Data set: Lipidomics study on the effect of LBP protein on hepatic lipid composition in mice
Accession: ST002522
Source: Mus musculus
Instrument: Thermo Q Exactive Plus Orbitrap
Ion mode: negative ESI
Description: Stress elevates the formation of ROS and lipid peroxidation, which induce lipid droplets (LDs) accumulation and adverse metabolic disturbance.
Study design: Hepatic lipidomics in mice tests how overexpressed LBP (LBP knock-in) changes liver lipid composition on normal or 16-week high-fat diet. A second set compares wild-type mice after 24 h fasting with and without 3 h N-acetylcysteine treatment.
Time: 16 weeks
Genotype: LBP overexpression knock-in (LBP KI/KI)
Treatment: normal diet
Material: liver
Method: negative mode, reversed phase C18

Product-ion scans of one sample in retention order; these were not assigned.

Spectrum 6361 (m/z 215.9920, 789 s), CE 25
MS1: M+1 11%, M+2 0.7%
215.9917	100
144.0070	2

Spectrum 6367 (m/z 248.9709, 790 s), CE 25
248.9713	51
180.9106	10
112.9838	100

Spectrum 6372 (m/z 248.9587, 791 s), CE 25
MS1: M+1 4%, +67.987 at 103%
180.9110	11
112.9838	100

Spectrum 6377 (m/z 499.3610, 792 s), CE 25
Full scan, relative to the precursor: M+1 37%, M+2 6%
499.3614	55
439.8220	6
294.8840	29
261.1324	49
255.2310	100
254.7411	6
250.8945	7
243.1215	50
226.9639	19
187.0956	50
174.9543	12
158.9762	24
153.0310	5
134.9838	6
126.9035	9
125.0953	87

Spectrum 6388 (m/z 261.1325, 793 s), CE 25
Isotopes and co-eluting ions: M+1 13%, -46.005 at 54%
261.1329	54
215.0079	6
214.9241	8
187.0955	100
128.0052	4
126.9032	39
125.0954	41

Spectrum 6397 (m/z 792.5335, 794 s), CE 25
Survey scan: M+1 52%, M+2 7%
126.9032	100

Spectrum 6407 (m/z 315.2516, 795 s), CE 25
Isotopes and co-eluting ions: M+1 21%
315.2516	100
297.2427	3
287.2222	2
246.9430	3
246.8844	2
239.3033	1
231.0859	2
178.9559	4
178.8958	3
126.9033	2
114.9068	1
112.9837	5
82.8792	1

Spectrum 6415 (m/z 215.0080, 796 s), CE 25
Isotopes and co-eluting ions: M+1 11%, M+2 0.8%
215.1267	1
215.0564	1
215.0468	1
215.0078	100
214.9591	1

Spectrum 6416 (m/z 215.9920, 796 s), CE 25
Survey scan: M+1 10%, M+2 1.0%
215.9915	100
144.0072	2

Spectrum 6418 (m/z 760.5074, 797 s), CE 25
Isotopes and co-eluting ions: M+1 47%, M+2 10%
126.9031	100

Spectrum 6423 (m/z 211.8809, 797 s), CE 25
211.8807	20
126.9032	100

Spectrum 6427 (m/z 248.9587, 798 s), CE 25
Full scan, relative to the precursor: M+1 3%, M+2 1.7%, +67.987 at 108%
180.9114	8
112.9838	100

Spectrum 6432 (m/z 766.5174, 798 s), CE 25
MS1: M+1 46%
126.9032	100

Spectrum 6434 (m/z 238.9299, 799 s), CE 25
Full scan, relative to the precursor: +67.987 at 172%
223.0272	4
195.1373	9
171.0100	4
126.9033	14
112.9839	7
102.9550	100

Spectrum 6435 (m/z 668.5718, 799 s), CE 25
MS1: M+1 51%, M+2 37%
664.1730	100
448.2093	79
351.6744	67
351.2094	70
213.1863	66
172.8492	66

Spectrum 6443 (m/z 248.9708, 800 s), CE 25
248.9713	60
180.9104	10
112.9838	100

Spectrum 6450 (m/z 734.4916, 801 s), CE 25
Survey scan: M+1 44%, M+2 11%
126.9032	100

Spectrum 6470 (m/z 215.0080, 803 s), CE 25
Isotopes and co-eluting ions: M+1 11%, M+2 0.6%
215.0078	100
214.9583	1

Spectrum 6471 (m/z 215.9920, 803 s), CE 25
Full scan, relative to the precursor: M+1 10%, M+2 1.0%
215.9918	100
144.0067	2

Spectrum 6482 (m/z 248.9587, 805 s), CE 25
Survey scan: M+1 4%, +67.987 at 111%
180.9111	10
112.9838	100

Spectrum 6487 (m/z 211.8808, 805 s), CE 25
211.8807	22
126.9032	100

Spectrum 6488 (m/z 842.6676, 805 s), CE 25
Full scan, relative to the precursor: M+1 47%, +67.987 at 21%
796.6645	100
687.4207	14
640.1415	12
634.6054	76
623.9651	14
623.8397	15
144.8956	10
126.9036	11
119.0330	16
112.9838	13
110.9317	19
101.0229	31
89.0227	18

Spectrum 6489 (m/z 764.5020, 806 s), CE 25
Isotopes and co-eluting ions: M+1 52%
226.8171	9
126.9032	100
112.9840	6

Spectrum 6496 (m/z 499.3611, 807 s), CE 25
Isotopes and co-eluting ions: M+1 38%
499.3622	49
492.4036	7
294.8869	19
283.2619	6
261.1329	54
255.2306	100
250.8959	9
243.1220	48
226.9653	7
197.1914	6
187.0953	48
174.9555	7
158.9762	16
126.9040	10
125.0954	92

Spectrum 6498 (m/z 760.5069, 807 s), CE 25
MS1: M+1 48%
126.9031	100

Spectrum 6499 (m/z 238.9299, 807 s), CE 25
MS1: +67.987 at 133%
195.1371	7
171.0098	4
126.9033	9
112.9838	9
102.9550	100

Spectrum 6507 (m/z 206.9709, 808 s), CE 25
206.9708	44
164.8935	9
162.9810	100
139.0002	6
121.0279	5
118.9913	14

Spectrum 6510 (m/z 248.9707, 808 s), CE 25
248.9713	55
180.9107	10
112.9838	100

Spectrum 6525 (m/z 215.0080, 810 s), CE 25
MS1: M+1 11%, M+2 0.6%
215.0574	1
215.0466	1
215.0078	100
214.9595	1

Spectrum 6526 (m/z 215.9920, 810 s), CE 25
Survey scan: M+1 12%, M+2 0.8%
215.9919	100
144.0073	2

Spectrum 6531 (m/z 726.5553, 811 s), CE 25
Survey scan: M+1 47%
726.5526	67
711.5321	100
696.5148	12
517.7849	5
219.0649	6
112.9837	9

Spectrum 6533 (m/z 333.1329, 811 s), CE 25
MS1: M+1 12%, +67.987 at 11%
265.1458	100
264.8710	5
196.8825	16
174.9545	4
112.9837	18

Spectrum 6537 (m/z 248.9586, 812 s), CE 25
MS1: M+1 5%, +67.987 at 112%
180.9109	9
112.9838	100

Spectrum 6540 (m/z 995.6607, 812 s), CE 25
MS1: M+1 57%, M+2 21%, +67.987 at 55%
799.6651	19
180.9724	9
112.9838	100

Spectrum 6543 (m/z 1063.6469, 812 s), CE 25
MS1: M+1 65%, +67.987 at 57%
248.9587	9
227.7639	4
180.9714	11
112.9838	100

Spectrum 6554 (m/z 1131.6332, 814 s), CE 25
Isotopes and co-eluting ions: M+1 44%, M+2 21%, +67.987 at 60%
585.0928	4
316.9446	6
248.9585	33
180.9710	16
112.9838	100

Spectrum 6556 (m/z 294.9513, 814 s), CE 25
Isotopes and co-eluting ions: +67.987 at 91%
226.9639	9
164.9251	9
158.9766	100
130.9818	11

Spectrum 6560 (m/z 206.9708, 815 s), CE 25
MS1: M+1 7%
206.9708	42
164.8937	8
162.9809	100
121.0274	6
118.9913	13

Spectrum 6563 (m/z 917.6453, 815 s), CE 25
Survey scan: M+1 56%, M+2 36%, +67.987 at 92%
799.6615	25
618.6565	5
286.9741	5
282.3451	5
110.9320	4
102.9550	100

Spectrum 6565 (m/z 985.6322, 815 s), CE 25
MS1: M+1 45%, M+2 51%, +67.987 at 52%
799.6618	36
556.7457	11
200.7759	8
112.9842	15
110.9185	8
102.9552	100
